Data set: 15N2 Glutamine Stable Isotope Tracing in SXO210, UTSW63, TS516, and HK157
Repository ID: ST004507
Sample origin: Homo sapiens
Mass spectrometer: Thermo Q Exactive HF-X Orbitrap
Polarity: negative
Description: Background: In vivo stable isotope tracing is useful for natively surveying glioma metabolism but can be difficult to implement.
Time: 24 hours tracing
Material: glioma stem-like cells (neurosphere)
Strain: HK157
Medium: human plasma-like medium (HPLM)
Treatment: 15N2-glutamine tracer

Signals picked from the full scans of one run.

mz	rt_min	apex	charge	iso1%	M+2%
269.063	3.62	1.2e5	-	-	-
497.167	3.62	4.2e4	-	-	-
146.908	3.62	4.1e4	-	-	-
115.934	3.64	1.7e5	-	-	-
162.940	3.64	1.2e5	-	-	-
131.908	3.64	6.5e4	-	-	-
205.964	3.64	6.1e4	-	-	-
310.013	3.64	4.6e4	-	-	-
136.012	3.64	4.0e4	-	-	-
156.912	3.64	3.8e4	-	-	-
330.919	3.64	3.6e4	-	-	-
154.914	3.66	6.0e5	-	-	-
119.947	3.66	3.1e5	-	-	-
158.927	3.66	1.2e5	-	-	-
116.958	3.66	6.0e4	-	-	-
185.998	3.66	5.7e4	-	-	-
168.994	3.66	5.0e4	-	-	-
221.938	3.66	4.2e4	-	-	-
235.879	3.66	4.0e4	-	-	-
142.953	3.68	3.5e5	-	-	-
360.239	3.68	8.3e4	-	-	-
117.931	3.68	5.8e4	-	-	-
156.910	3.68	4.8e4	-	-	-
105.960	3.70	1.2e5	-	-	-
157.970	3.70	3.6e4	-	-	-
223.099	3.72	3.6e4	-	-	-
97.968	3.74	4.8e4	-	-	-
80.965	3.74	4.7e4	-	-	-
110.981	3.74	4.1e4	-	-	-
73.031	3.74	3.9e4	-	-	-
272.032	3.76	9.9e4	-	-	-
384.985	3.76	8.4e4	-	-	-
96.960	3.76	5.1e4	-	-	-
168.977	3.76	4.8e4	-	-	-
184.964	3.76	4.3e4	-	-	-
233.103	3.76	3.6e4	-	-	-
73.970	3.78	5.1e5	-	-	-
225.024	3.82	6.6e4	-	-	-
190.895	3.82	4.9e4	-	-	-
270.880	3.84	4.2e4	-	-	-
